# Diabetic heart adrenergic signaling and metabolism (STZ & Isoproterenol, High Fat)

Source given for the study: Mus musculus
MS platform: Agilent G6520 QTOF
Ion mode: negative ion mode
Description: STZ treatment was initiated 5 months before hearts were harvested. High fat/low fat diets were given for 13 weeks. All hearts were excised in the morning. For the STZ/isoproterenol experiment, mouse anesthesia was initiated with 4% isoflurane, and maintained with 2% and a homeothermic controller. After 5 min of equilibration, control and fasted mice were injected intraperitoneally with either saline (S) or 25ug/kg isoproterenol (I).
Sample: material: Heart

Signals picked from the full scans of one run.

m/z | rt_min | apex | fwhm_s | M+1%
447.268 | 30.01 | 7.2e2 | 24 | -
461.284 | 30.03 | 7.6e2 | 18 | -
432.266 | 30.03 | 7.2e2 | 16 | -
256.237 | 30.05 | 8.3e2 | 19 | -
253.019 | 30.05 | 7.7e2 | 34 | -
794.313 | 30.06 | 1.3e3 | 52 | 75
274.054 | 30.06 | 1.1e3 | 19 | -
603.961 | 30.08 | 1.1e3 | 29 | -
396.862 | 30.08 | 9.5e2 | 12 | -
984.996 | 30.08 | 8.0e2 | 87 | -
392.296 | 30.10 | 9.6e2 | 8 | -
325.185 | 30.10 | 9.4e2 | 67 | -
209.070 | 30.10 | 7.3e2 | 61 | -
174.061 | 30.11 | 1.3e3 | 190 | -
691.978 | 30.11 | 1.1e3 | 268 | -
466.135 | 30.11 | 7.0e2 | 9 | -
311.911 | 30.13 | 7.2e2 | 31 | -
338.894 | 30.13 | 6.9e2 | 7 | -
350.860 | 30.16 | 8.4e2 | 27 | -
195.909 | 30.18 | 1.4e3 | 13 | -
241.219 | 30.18 | 7.9e2 | 36 | -
280.986 | 30.18 | 7.7e2 | 7 | -
327.026 | 30.21 | 9.2e2 | 11 | -
433.294 | 30.21 | 8.8e2 | 28 | -
293.182 | 30.21 | 7.9e2 | 41 | -
443.134 | 30.23 | 1.7e3 | 62 | -
345.091 | 30.25 | 9.3e2 | 26 | -
156.952 | 30.25 | 8.5e2 | 27 | -
253.023 | 30.25 | 7.4e2 | 20 | -
311.173 | 30.25 | 7.3e2 | 10 | -
337.904 | 30.25 | 7.2e2 | 28 | -
711.941 | 30.30 | 7.9e2 | 88 | -
828.992 | 30.31 | 1.1e3 | 283 | -
416.269 | 30.31 | 7.0e2 | 28 | -
138.942 | 30.31 | 6.9e2 | 44 | -
396.864 | 30.33 | 8.1e2 | 11 | -
285.101 | 30.35 | 1.6e3 | 114 | -
335.904 | 30.35 | 8.2e2 | 24 | -
487.280 | 30.35 | 8.0e2 | 8 | -
367.245 | 30.38 | 1.4e3 | 83 | -
292.893 | 30.38 | 1.1e3 | 26 | -
212.084 | 30.40 | 8.0e2 | 48 | -
249.039 | 30.41 | 1.2e3 | 56 | -
480.973 | 30.41 | 7.8e2 | 9 | -
157.124 | 30.41 | 6.9e2 | 67 | -
318.150 | 30.43 | 8.8e2 | 54 | -
260.922 | 30.43 | 8.0e2 | 14 | -
444.138 | 30.45 | 7.2e2 | 30 | -
489.271 | 30.45 | 6.9e2 | 6 | -
177.043 | 30.46 | 1.6e3 | 88 | -
195.906 | 30.46 | 1.4e3 | 17 | -
311.170 | 30.46 | 7.5e2 | 42 | -
345.093 | 30.48 | 7.9e2 | 7 | -
329.290 | 30.50 | 1.2e3 | 169 | -
274.053 | 30.53 | 8.8e2 | 22 | -
561.316 | 30.53 | 7.1e2 | 4 | -
465.136 | 30.54 | 1.4e3 | 9 | -
249.037 | 30.54 | 1.1e3 | 16 | -
256.237 | 30.54 | 8.4e2 | 45 | -
314.906 | 30.56 | 9.4e2 | 37 | -
132.868 | 30.56 | 7.7e2 | 20 | -
561.323 | 30.59 | 9.1e2 | 6 | -
284.269 | 30.59 | 8.4e2 | 51 | -
193.056 | 30.61 | 8.6e2 | 36 | -
603.964 | 30.61 | 7.6e2 | 34 | -
302.931 | 30.61 | 7.5e2 | 50 | -
232.998 | 30.63 | 1.8e3 | 46 | -
330.980 | 30.63 | 7.9e2 | 20 | -
519.116 | 30.63 | 7.5e2 | 30 | -
230.920 | 30.63 | 7.1e2 | 12 | -
380.906 | 30.63 | 6.9e2 | 18 | -
171.140 | 30.64 | 7.1e2 | 29 | -
422.227 | 30.66 | 8.9e2 | 6 | -
335.902 | 30.66 | 7.0e2 | 11 | -
292.894 | 30.74 | 1.1e3 | 38 | -
156.952 | 30.76 | 7.6e2 | 25 | -
276.934 | 30.76 | 6.9e2 | 40 | -
285.098 | 30.78 | 1.4e3 | 15 | -
274.053 | 30.78 | 8.9e2 | 18 | -
335.905 | 30.78 | 7.7e2 | 22 | -
422.234 | 30.79 | 9.7e2 | 15 | -
345.090 | 30.83 | 8.5e2 | 6 | -
230.920 | 30.83 | 7.4e2 | 5 | -
432.265 | 30.83 | 7.4e2 | 36 | -
330.921 | 30.84 | 1.2e3 | 7 | -
235.000 | 30.84 | 7.8e2 | 62 | -
339.040 | 30.86 | 6.9e2 | 12 | -
600.242 | 30.86 | 6.9e2 | 24 | -
292.890 | 30.88 | 9.6e2 | 7 | -
241.218 | 30.88 | 7.2e2 | 29 | -
430.974 | 30.89 | 8.7e2 | 5 | -
314.905 | 30.91 | 1.0e3 | 21 | -
120.038 | 30.91 | 7.9e2 | 34 | -
197.811 | 30.91 | 6.8e2 | 31 | -
444.133 | 30.93 | 7.0e2 | 20 | -
599.231 | 30.94 | 1.1e3 | 15 | -
155.949 | 30.94 | 8.8e2 | 48 | -
461.282 | 30.94 | 7.0e2 | 25 | -
327.030 | 30.96 | 9.4e2 | 59 | -
318.884 | 30.98 | 8.2e2 | 31 | -
430.978 | 31.01 | 7.6e2 | 7 | -
156.948 | 31.03 | 8.0e2 | 11 | -
465.129 | 31.04 | 1.6e3 | 54 | -
209.070 | 31.04 | 8.4e2 | 43 | -
136.894 | 31.06 | 1.5e3 | 22 | -
260.919 | 31.06 | 8.8e2 | 31 | -
889.963 | 31.06 | 7.0e2 | 26 | -
330.921 | 31.08 | 1.2e3 | 70 | -
422.234 | 31.13 | 9.3e2 | 13 | -
330.977 | 31.13 | 7.9e2 | 24 | -
325.184 | 31.13 | 7.1e2 | 8 | -
367.243 | 31.16 | 1.0e3 | 22 | -
380.977 | 31.16 | 9.0e2 | 35 | -
193.056 | 31.16 | 8.7e2 | 34 | -
396.868 | 31.18 | 8.2e2 | 6 | -
519.114 | 31.18 | 7.9e2 | 21 | -
260.924 | 31.19 | 8.2e2 | 14 | -
966.005 | 31.19 | 7.0e2 | 17 | -
287.916 | 31.19 | 6.9e2 | 24 | -
339.038 | 31.21 | 6.9e2 | 21 | -
212.083 | 31.21 | 6.9e2 | 25 | -
173.959 | 31.24 | 1.2e3 | 115 | -
396.865 | 31.24 | 6.8e2 | 10 | -
367.249 | 31.29 | 1.1e3 | 6 | 35
274.056 | 31.29 | 9.7e2 | 24 | -
202.056 | 31.29 | 8.4e2 | 95 | -
599.232 | 31.32 | 1.1e3 | 9 | -
316.883 | 31.32 | 1.0e3 | 105 | -
329.289 | 31.32 | 8.9e2 | 7 | -
293.180 | 31.32 | 6.9e2 | 29 | -
177.043 | 31.34 | 1.5e3 | 57 | -
318.885 | 31.34 | 6.9e2 | 14 | -
274.052 | 31.36 | 7.3e2 | 11 | -
265.030 | 31.37 | 7.1e2 | 17 | -
330.979 | 31.37 | 6.9e2 | 11 | -
156.951 | 31.39 | 7.4e2 | 35 | -
318.881 | 31.39 | 7.1e2 | 16 | -
711.941 | 31.39 | 6.9e2 | 45 | -
422.236 | 31.41 | 1.0e3 | 8 | 44
422.229 | 31.42 | 8.6e2 | 49 | -
197.808 | 31.42 | 7.9e2 | 12 | -
257.926 | 31.49 | 1.4e3 | 52 | -
249.040 | 31.49 | 1.2e3 | 26 | -
327.030 | 31.51 | 7.2e2 | 6 | -
600.238 | 31.51 | 7.0e2 | 41 | 46
345.092 | 31.52 | 1.0e3 | 26 | -
389.310 | 31.52 | 1.0e3 | 92 | 34
202.054 | 31.52 | 7.1e2 | 16 | -
195.908 | 31.54 | 1.5e3 | 151 | -
396.865 | 31.54 | 7.8e2 | 30 | -
318.149 | 31.56 | 8.0e2 | 66 | -
227.203 | 31.56 | 7.8e2 | 9 | -
314.906 | 31.57 | 8.6e2 | 13 | -
192.071 | 31.57 | 6.9e2 | 54 | -
174.956 | 31.59 | 8.6e2 | 53 | -
430.976 | 31.59 | 7.9e2 | 56 | -
637.209 | 31.61 | 8.5e2 | 80 | -
208.073 | 31.62 | 1.6e3 | 148 | -
1159.991 | 31.62 | 1.1e3 | 240 | -
603.961 | 31.62 | 7.6e2 | 87 | -
361.191 | 31.62 | 7.4e2 | 15 | -
188.940 | 31.66 | 7.8e2 | 66 | -
234.998 | 31.66 | 7.8e2 | 23 | -
209.936 | 31.66 | 7.4e2 | 13 | -
159.846 | 31.67 | 9.7e2 | 99 | -
407.159 | 31.67 | 9.0e2 | 91 | -
120.039 | 31.67 | 7.9e2 | 66 | -
280.987 | 31.67 | 7.0e2 | 26 | -
260.920 | 31.69 | 9.0e2 | 33 | -
314.909 | 31.71 | 8.3e2 | 25 | -
302.931 | 31.71 | 7.3e2 | 30 | -
406.161 | 31.74 | 1.8e3 | 298 | -
327.029 | 31.74 | 9.8e2 | 40 | -
230.918 | 31.74 | 8.7e2 | 13 | -
210.933 | 31.76 | 1.6e3 | 115 | -
292.895 | 31.76 | 9.4e2 | 27 | -
202.055 | 31.77 | 7.6e2 | 56 | -
285.101 | 31.79 | 1.6e3 | 16 | 33
465.131 | 31.79 | 1.3e3 | 21 | -
336.899 | 31.81 | 1.7e3 | 19 | -
249.037 | 31.82 | 1.3e3 | 34 | -
636.214 | 31.82 | 9.1e2 | 87 | -
156.950 | 31.82 | 8.3e2 | 16 | -
138.941 | 31.82 | 8.1e2 | 20 | -
260.923 | 31.84 | 8.1e2 | 30 | -
197.811 | 31.84 | 7.7e2 | 24 | -
345.089 | 31.85 | 1.1e3 | 17 | -
274.054 | 31.85 | 9.1e2 | 31 | -
161.845 | 31.85 | 8.6e2 | 16 | -
212.083 | 31.85 | 7.2e2 | 57 | -
273.884 | 31.87 | 7.8e2 | 26 | -
155.948 | 31.87 | 7.7e2 | 38 | -
160.843 | 31.89 | 7.6e2 | 12 | -
380.906 | 31.89 | 7.4e2 | 16 | -
330.976 | 31.90 | 7.7e2 | 18 | -
637.214 | 31.92 | 7.6e2 | 12 | -
422.234 | 31.95 | 1.0e3 | 22 | -
290.061 | 31.99 | 7.1e2 | 18 | -
276.933 | 32.00 | 6.9e2 | 29 | -
174.060 | 32.02 | 1.2e3 | 57 | -
